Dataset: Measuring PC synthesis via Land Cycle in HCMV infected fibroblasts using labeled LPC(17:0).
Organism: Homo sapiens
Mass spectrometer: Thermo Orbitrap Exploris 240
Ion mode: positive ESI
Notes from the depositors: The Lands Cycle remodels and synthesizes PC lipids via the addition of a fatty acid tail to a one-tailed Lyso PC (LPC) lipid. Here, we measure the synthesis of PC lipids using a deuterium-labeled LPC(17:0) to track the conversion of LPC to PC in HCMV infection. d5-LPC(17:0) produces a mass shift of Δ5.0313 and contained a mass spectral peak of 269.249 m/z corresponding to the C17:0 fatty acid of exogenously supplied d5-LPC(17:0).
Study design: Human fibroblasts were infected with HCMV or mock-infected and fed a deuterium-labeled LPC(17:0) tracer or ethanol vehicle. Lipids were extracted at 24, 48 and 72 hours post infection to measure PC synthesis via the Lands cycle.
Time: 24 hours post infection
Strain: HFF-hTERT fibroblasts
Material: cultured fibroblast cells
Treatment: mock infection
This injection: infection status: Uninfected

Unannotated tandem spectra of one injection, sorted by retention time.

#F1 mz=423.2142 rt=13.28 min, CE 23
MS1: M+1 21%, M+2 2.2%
# 20-100%
423.2137
# 0-5%
89.0597, 180.1797, 228.9637, 320.7327

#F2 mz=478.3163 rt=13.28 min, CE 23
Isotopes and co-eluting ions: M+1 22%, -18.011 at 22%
# 20-100%
125.1238, 168.9932, 228.9675, 357.8411, 387.4730

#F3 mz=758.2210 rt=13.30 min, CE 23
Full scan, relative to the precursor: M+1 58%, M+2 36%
# 20-100%
239.0943, 281.0511, 299.0614, 355.0698, 359.0288, 415.0360, 429.0887, 503.1076
# 5-20%
149.0450, 221.0846

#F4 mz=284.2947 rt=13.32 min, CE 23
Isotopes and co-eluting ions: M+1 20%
# 20-100%
284.2944

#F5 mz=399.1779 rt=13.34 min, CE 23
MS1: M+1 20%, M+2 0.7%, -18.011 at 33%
# 20-100%
399.1776
# 0-5%
116.1070, 134.1178, 380.3525

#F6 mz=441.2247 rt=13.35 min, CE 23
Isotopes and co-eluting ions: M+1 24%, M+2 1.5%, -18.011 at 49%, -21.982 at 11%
# 20-100%
441.2245
# 0-5%
64.9774

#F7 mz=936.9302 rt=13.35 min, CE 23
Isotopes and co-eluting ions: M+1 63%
# 20-100%
102.1277
# 0-5%
202.0893

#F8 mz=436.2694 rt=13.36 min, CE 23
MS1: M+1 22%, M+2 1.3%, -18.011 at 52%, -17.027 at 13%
# 20-100%
127.8539, 192.2476, 228.9623, 234.7884, 310.9967, 360.4223, 389.4225

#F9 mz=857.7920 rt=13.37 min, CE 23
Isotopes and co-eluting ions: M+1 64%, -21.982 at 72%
# 20-100%
857.7924
# 0-5%
93.0970, 166.9225, 201.1920, 202.0893, 228.9605, 228.9732, 268.1614, 497.1238, 731.6701

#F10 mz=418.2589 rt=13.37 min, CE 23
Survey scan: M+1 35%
# 20-100%
101.9206, 103.1007, 105.9374, 113.9501, 375.0333

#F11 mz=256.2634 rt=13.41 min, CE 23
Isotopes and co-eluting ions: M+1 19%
# 20-100%
256.2632

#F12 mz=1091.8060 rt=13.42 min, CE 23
# 20-100%
202.0779, 221.0845, 239.0951, 281.0510, 299.0616, 355.0699, 356.0706, 371.1013, 429.0885
# 5-20%
295.1035

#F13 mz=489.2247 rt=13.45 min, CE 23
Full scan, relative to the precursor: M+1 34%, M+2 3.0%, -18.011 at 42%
# 20-100%
489.2253
# 0-5%
228.9637, 348.8296, 377.1894, 400.9877, 405.1787, 433.2498

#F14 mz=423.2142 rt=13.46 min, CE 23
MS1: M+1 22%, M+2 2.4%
# 20-100%
423.2139
# 0-5%
52.0446, 89.0596

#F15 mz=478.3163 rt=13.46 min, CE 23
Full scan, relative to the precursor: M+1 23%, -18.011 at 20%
# 20-100%
66.8978, 120.9787, 125.0915, 228.9703, 340.6750, 350.2218, 358.8191, 427.1888, 460.8858

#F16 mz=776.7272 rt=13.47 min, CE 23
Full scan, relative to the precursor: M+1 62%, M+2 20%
# 20-100%
100.0068, 126.1539, 147.9490, 166.8046, 184.0727, 228.9646, 369.3506, 444.8169

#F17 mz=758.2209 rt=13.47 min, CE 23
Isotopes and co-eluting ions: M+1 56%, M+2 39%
# 20-100%
239.0950, 281.0515, 299.0616, 355.0700, 359.0287, 415.0358, 429.0887, 503.1068
# 5-20%
149.0451, 221.0850

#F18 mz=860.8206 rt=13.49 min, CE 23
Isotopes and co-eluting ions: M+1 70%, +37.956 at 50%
# 20-100%
102.1278, 202.0895, 228.9622
# 5-20%
112.0356, 282.8603, 459.3810, 468.2005, 696.9748, 741.0862, 840.5934

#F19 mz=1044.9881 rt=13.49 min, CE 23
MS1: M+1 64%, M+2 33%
# 20-100%
153.0913, 202.0893, 214.0326, 226.0222, 228.9672, 412.0351, 438.8797, 530.0998, 628.4973, 987.7393

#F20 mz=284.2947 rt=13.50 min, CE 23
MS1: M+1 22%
# 20-100%
284.2944

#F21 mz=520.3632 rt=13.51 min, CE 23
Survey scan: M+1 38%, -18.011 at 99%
# 20-100%
163.2086, 203.0711, 290.8901

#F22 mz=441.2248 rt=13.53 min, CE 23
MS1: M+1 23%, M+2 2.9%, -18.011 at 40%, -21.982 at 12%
# 20-100%
441.2242
# 5-20%
441.2976

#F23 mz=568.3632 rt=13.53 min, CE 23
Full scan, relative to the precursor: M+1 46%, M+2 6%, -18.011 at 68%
# 20-100%
228.9669, 411.4185, 456.0105, 458.4981, 483.2726, 507.0046

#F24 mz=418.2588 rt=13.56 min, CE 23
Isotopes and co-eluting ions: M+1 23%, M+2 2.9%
# 20-100%
97.0617, 147.9363, 179.1050, 188.0787, 228.9648, 230.2047, 265.8987, 355.9597, 418.2614

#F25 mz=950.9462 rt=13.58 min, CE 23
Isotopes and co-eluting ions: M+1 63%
# 20-100%
102.1277
# 5-20%
202.0895, 566.5217, 567.5264, 662.6175, 663.6191, 676.6307, 677.6400, 683.9317, 814.2833

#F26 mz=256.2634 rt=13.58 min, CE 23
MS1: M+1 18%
# 20-100%
256.2632

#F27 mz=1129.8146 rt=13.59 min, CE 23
# 20-100%
221.0842, 223.0634, 225.0432, 239.0952, 299.0616, 355.0699, 356.0706, 371.1001, 429.0893, 430.0894

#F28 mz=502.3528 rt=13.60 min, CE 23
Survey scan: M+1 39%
# 20-100%
55.0492, 61.0893, 75.0260, 132.9399, 149.0450, 281.0496, 299.0617, 336.8402, 363.2578, 415.0359

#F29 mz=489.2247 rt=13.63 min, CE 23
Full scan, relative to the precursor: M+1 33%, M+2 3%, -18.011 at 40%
# 20-100%
489.2250
# 0-5%
90.0787, 121.8416, 202.0895, 206.8002, 228.9679, 281.2594, 377.1878, 418.9944, 433.2515

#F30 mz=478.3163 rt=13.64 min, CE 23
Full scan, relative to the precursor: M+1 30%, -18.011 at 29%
# 20-100%
51.0380, 54.2471, 58.4790, 61.6555, 62.7346, 81.4197, 114.1437, 181.6396, 200.5603

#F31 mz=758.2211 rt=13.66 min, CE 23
# 20-100%
281.0509, 299.0618, 355.0708, 389.3392, 415.0367, 429.0888, 503.1074
# 5-20%
202.0775, 359.0290, 390.3427

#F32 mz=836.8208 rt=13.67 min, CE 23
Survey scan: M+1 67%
# 20-100%
102.1278, 202.0777, 203.0807, 218.0922, 329.9176, 563.5030, 700.4371
# 5-20%
93.8693, 425.3181, 553.9178

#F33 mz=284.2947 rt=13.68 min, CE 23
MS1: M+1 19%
# 20-100%
284.2946
# 0-5%
202.0777

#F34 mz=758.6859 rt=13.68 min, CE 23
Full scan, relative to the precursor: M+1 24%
# 20-100%
758.6857
# 5-20%
299.0617, 389.3390, 390.3425
# 0-5%
281.0511, 355.0699, 359.0284, 415.0368, 429.0893, 503.1074

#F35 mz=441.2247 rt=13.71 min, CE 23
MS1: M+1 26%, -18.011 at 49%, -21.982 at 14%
# 20-100%
441.2245
# 0-5%
441.2978

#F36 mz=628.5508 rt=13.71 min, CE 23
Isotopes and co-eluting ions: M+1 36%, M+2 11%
# 20-100%
79.0973, 103.0189, 191.8367, 226.9473, 239.1030, 288.8066, 327.1873, 450.3662, 513.0247

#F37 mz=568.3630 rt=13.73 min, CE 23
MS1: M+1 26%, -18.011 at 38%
# 20-100%
171.9586, 228.9570, 228.9704, 483.2711, 484.2761

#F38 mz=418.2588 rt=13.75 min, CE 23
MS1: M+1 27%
# 20-100%
58.0807, 70.0803, 199.0667, 202.0895, 228.9589, 228.9711, 328.7111, 387.7398

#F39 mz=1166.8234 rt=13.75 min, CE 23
# 20-100%
221.0848, 281.0516, 299.0618, 355.0696, 356.0708, 359.0291, 429.0888, 430.0887
# 5-20%
239.0952, 371.1021

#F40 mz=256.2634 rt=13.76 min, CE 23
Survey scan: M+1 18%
# 20-100%
256.2631

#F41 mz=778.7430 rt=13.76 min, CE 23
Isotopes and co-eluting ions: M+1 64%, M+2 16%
# 20-100%
128.0247, 137.8638, 165.1310, 184.0730, 222.8299, 310.8694, 457.8041, 457.8472, 550.6700, 695.1908

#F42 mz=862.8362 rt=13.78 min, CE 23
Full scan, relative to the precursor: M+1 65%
# 20-100%
102.1279, 132.1024, 228.9682, 254.8128, 356.2769, 563.5027, 640.0005

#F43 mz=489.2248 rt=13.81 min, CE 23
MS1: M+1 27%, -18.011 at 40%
# 20-100%
489.2252
# 0-5%
200.0643, 201.9137, 216.9057, 228.9624, 228.9750, 241.8662, 354.8693, 377.1882, 433.2502

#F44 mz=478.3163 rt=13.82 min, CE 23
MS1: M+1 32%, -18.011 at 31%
# 20-100%
55.9370, 57.9211, 128.1265, 145.9035, 150.9332, 178.9092, 203.1376, 228.9592, 247.0569

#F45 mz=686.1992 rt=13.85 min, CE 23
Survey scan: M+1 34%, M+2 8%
# 20-100%
355.0705, 357.0672, 429.0888, 430.0883, 431.0864
# 5-20%
356.0701, 359.0297, 360.0288, 361.0267, 686.1977

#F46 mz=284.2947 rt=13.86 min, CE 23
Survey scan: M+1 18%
# 20-100%
284.2945

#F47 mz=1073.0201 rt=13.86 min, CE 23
# 20-100%
202.0894, 228.9646, 572.1124, 632.4966

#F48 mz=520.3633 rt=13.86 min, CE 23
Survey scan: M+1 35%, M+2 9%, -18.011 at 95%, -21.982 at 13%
# 20-100%
78.9604, 82.9060, 87.0135, 109.0388, 180.0657, 215.1029, 354.1269, 432.5106, 492.3025

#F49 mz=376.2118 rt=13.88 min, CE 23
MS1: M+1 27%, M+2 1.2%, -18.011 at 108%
# 20-100%
57.0139, 70.0052, 100.0615, 196.0982, 228.9671, 350.7569, 376.2144

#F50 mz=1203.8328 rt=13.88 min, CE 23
# 20-100%
221.0843, 239.0953, 281.0515, 295.1026, 299.0611, 355.0698, 356.0703, 429.0880, 430.0902
# 5-20%
359.0281

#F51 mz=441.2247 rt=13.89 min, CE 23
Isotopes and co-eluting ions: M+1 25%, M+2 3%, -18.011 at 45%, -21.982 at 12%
# 20-100%
441.2244
# 0-5%
228.9607

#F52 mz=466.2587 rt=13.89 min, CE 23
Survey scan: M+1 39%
# 20-100%
96.8605, 102.0594, 233.7510, 237.9987, 291.2495, 330.0767, 359.1200, 395.2902

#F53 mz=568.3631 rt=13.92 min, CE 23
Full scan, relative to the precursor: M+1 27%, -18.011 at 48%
# 20-100%
202.0781, 203.0819, 230.2167, 483.2721
# 5-20%
170.1767, 342.7076

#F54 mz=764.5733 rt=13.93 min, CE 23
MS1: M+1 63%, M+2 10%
# 20-100%
102.1278, 663.4528
# 5-20%
202.0776, 607.3940
# 0-5%
84.8951, 85.1012, 110.0846, 203.0843, 228.9698, 277.7495

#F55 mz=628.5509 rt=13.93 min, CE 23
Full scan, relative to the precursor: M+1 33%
# 20-100%
133.0863, 202.0777, 456.2762, 571.7415
# 5-20%
98.0218, 316.9830, 347.1186, 396.6884, 448.2029, 558.1226

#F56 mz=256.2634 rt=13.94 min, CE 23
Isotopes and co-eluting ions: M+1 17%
# 20-100%
256.2632
# 0-5%
202.0780

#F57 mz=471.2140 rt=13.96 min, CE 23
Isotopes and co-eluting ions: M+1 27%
# 20-100%
471.2139
# 5-20%
237.1337, 405.3207
# 0-5%
219.1229, 228.9093, 246.8337, 444.8622

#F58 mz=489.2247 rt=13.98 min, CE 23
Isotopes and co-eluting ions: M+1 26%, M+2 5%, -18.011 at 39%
# 20-100%
489.2252
# 0-5%
59.0239, 180.9015, 192.9312, 222.2670, 290.7997, 395.3994, 433.2515

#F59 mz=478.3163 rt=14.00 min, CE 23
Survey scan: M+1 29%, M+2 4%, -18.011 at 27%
# 20-100%
80.6751, 91.2233, 124.1882, 185.2907, 189.0053, 343.5934, 409.8264, 430.7033

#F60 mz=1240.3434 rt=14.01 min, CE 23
# 20-100%
221.0844, 239.0945, 281.0515, 295.1033, 299.0617, 355.0698, 356.0696, 429.0888
# 5-20%
225.0429, 371.1015

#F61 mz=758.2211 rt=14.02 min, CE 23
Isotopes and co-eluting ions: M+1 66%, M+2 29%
# 20-100%
239.0949, 281.0511, 299.0614, 355.0692, 359.0279, 415.0364, 429.0885, 503.1071
# 5-20%
221.0849, 341.0182

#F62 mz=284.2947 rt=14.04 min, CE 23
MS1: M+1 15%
# 20-100%
284.2944

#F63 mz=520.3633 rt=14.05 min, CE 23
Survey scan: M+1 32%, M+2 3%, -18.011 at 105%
# 20-100%
73.0419, 126.1696, 284.9107, 296.1937, 305.9398

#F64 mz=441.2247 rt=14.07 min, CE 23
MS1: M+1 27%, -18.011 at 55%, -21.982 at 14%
# 20-100%
441.2246
# 0-5%
228.9678

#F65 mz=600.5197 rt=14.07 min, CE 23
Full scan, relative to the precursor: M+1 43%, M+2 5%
# 20-100%
133.0867, 150.0696, 152.0728, 202.0894, 228.9725, 482.0765, 489.0671

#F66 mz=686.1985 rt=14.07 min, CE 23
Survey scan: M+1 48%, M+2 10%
# 20-100%
355.0699, 357.0671, 359.0287, 361.0268, 429.0883, 430.0902, 431.0865, 686.2023
# 5-20%
202.0895, 239.0954

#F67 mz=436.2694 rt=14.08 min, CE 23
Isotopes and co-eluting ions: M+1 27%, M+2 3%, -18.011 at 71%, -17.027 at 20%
# 20-100%
104.8895, 144.0915, 202.0896, 213.9108, 223.8114, 228.9668

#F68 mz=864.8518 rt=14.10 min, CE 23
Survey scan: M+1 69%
# 20-100%
102.1277, 202.0894, 228.9635, 565.5205, 577.5185, 591.5367
# 5-20%
154.8129, 439.8115, 557.7000, 781.2958

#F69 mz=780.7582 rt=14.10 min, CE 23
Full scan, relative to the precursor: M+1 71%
# 20-100%
139.1765, 156.9926, 164.7932, 184.0735, 257.3208, 434.7239, 487.6920, 533.9352, 585.8375, 614.6529

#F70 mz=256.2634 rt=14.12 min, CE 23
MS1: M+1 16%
# 20-100%
256.2633

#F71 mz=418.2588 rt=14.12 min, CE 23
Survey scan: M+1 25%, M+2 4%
# 20-100%
62.9526, 161.1456, 418.2602

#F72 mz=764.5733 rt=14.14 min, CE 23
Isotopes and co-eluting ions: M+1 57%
# 20-100%
102.1276, 663.4525
# 5-20%
202.0895, 551.3276, 607.3914
# 0-5%
85.1014, 208.0705, 228.9627, 469.1326, 561.0396

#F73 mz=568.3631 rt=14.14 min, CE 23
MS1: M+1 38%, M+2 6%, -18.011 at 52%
# 20-100%
63.8994, 138.0876, 166.0773, 405.3512, 447.9155, 483.2721

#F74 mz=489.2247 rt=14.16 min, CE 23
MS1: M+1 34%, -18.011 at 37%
# 20-100%
489.2253
# 0-5%
208.2270, 228.9597, 228.9715, 377.1877, 400.9849, 433.2517

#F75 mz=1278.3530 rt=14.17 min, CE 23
# 20-100%
202.0774, 221.0845, 281.0520, 295.1032, 299.0621, 355.0701, 356.0693, 429.0887, 430.0913
# 5-20%
239.0946

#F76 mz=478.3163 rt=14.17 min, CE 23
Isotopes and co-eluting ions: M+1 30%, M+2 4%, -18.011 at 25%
# 20-100%
202.0778
# 5-20%
53.0118, 66.0135, 74.9057, 90.0245, 188.0169, 250.1729, 324.9245, 345.8729

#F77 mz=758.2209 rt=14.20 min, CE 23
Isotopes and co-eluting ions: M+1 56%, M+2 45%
# 20-100%
149.0451, 202.0777, 239.0948, 281.0509, 299.0617, 355.0703, 359.0285, 415.0367, 429.0888, 503.1077

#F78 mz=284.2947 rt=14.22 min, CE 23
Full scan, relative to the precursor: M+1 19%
# 20-100%
284.2945

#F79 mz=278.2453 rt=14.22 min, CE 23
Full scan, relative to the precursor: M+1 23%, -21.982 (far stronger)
# 20-100%
278.2454
# 5-20%
66.0016, 102.1263, 113.1403, 180.8925, 247.7791, 259.8221

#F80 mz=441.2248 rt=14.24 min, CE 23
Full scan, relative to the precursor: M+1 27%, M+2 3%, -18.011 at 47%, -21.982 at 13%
# 20-100%
441.2245
# 5-20%
441.2982
# 0-5%
441.1908

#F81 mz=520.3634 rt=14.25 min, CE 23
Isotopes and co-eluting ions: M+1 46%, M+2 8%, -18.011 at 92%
# 20-100%
89.8730, 149.8899, 202.0894, 215.8695, 228.9660, 235.0965, 262.9098, 340.7071, 444.3388, 487.1408

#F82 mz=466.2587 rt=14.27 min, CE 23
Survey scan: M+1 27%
# 20-100%
50.0201, 56.9708, 143.0055, 161.1226, 202.0895, 228.9576, 228.9700, 237.9415, 298.9770

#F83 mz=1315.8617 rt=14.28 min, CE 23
# 20-100%
221.0843, 239.0944, 281.0511, 295.1029, 299.0616, 355.0697, 356.0702, 357.0687, 429.0878, 430.0876

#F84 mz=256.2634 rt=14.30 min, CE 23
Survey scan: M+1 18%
# 20-100%
256.2632

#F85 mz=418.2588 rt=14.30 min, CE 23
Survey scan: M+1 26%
# 20-100%
54.0346, 139.0819, 159.8736, 309.0738, 352.4168

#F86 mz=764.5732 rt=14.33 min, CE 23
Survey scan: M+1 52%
# 20-100%
102.1277
# 5-20%
202.0893, 607.3900, 663.4509
# 0-5%
85.1013, 129.0142, 137.1337, 184.0746, 551.3293, 575.5025

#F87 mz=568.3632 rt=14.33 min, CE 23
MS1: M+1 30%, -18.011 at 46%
# 20-100%
129.8567, 202.0896, 213.8214, 483.2704
# 5-20%
113.9887, 135.9254, 203.0708, 476.2143, 517.4281

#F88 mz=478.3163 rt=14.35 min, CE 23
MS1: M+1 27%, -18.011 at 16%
# 20-100%
60.0768, 60.9013, 120.1513, 202.0661, 203.9216, 304.2782, 339.3139

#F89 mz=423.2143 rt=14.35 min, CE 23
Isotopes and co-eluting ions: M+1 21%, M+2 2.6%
# 20-100%
423.2137
# 0-5%
89.0598, 133.0859, 354.6879

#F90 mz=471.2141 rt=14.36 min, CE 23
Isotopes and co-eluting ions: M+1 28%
# 20-100%
471.2139
# 5-20%
228.9676
# 0-5%
65.9578, 176.0570, 235.1176, 237.1335, 297.1019, 405.3227

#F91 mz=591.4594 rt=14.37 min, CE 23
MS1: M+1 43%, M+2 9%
# 20-100%
591.4589
# 0-5%
228.9646

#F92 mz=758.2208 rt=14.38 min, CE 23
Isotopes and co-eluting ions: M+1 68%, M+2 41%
# 20-100%
239.0951, 281.0509, 299.0616, 355.0700, 359.0283, 415.0368, 429.0881, 503.1074
# 5-20%
149.0451, 221.0849

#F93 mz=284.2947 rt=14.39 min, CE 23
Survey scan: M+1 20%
# 20-100%
284.2944

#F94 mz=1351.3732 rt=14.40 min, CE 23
# 20-100%
221.0841, 239.0947, 295.1034, 299.0617, 355.0696, 356.0706, 429.0880, 430.0891
# 5-20%
281.0512, 357.0675

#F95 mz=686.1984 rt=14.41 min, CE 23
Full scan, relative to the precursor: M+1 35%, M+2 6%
# 20-100%
221.0849, 343.0160, 355.0707, 357.0662, 359.0281, 361.0268, 429.0890, 430.0888, 431.0872
# 5-20%
356.0706

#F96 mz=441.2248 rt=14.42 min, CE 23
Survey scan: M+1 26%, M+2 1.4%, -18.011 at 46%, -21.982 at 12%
# 20-100%
441.2244
# 5-20%
441.2980

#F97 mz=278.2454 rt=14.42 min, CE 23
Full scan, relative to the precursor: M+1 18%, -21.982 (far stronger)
# 20-100%
228.9605, 278.2459
# 5-20%
64.0006, 69.9763, 202.8046, 228.9727, 273.2371, 275.8491

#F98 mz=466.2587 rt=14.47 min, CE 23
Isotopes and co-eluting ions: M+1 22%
# 20-100%
69.0478, 73.9415, 144.1072, 202.0781

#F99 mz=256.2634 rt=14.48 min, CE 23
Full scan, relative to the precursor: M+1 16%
# 20-100%
256.2631

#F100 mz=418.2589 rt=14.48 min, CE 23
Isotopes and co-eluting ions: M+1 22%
# 20-100%
94.1230, 109.9175, 117.8404, 200.9617, 226.2570, 230.7841, 238.1630, 418.2597

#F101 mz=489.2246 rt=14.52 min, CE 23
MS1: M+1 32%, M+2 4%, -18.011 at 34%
# 20-100%
489.2252
# 0-5%
56.0609, 62.9062, 231.0212, 377.1893, 433.2511

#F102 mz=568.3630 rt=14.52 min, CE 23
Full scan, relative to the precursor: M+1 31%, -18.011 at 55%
# 20-100%
207.0484, 228.9674, 412.2877, 483.2704
# 5-20%
221.9711, 246.1017, 273.2959

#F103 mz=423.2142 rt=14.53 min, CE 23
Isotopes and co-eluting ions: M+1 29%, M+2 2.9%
# 20-100%
423.2138
# 0-5%
89.0598, 114.0631, 133.0856, 152.0886, 359.7107

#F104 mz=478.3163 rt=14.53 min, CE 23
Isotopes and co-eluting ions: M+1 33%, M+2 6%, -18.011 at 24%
# 20-100%
222.2543, 227.0973, 228.9695, 316.7077

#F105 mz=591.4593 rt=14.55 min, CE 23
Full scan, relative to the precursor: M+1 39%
# 20-100%
591.4586
# 0-5%
228.9714

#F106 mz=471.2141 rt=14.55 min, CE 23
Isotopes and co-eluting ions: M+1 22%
# 20-100%
471.2141
# 0-5%
143.9424, 154.0902, 182.9413, 219.1237, 237.1336, 333.2841, 364.9212, 405.3213, 465.4539

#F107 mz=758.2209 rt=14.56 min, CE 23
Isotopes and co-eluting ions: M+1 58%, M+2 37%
# 20-100%
281.0511, 299.0619, 355.0704, 359.0284, 415.0366, 429.0883, 503.1068
# 5-20%
149.0450, 221.0847, 239.0954

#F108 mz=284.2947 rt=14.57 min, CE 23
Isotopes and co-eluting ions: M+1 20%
# 20-100%
284.2945

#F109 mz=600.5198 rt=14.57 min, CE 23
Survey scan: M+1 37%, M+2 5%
# 20-100%
85.0011, 169.1095, 228.9662, 320.8047

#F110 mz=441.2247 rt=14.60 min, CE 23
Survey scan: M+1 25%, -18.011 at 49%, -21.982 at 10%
# 20-100%
441.2244
# 0-5%
441.2980

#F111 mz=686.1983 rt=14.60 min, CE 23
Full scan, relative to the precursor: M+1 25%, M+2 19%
# 20-100%
355.0698, 357.0674, 359.0282, 429.0875, 430.0897, 431.0866
# 5-20%
356.0710, 360.0285, 361.0288, 686.2001

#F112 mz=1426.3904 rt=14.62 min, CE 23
# 20-100%
221.0842, 239.0949, 281.0505, 295.1039, 299.0617, 355.0697, 356.0697, 429.0891, 430.0891
# 5-20%
225.0431

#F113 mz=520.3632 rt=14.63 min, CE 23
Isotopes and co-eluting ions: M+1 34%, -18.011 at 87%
# 20-100%
180.0789, 187.8281, 207.1515, 289.1455, 454.9069

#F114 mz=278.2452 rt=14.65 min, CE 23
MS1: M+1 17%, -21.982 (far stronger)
# 20-100%
278.2460
# 5-20%
74.1022, 170.0403, 242.8904

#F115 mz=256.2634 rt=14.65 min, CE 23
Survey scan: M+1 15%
# 20-100%
256.2632

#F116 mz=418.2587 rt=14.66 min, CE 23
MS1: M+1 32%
# 20-100%
116.0195, 231.2630, 237.1263, 283.2511, 305.7917, 311.9354, 373.8849, 375.3032, 418.2588

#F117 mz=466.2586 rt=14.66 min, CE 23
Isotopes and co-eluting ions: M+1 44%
# 20-100%
107.9668, 144.9499, 155.8822, 270.1608, 381.1659, 386.7455, 420.4954

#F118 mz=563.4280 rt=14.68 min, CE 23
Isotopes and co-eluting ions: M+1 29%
# 20-100%
563.4275
# 0-5%
228.9717
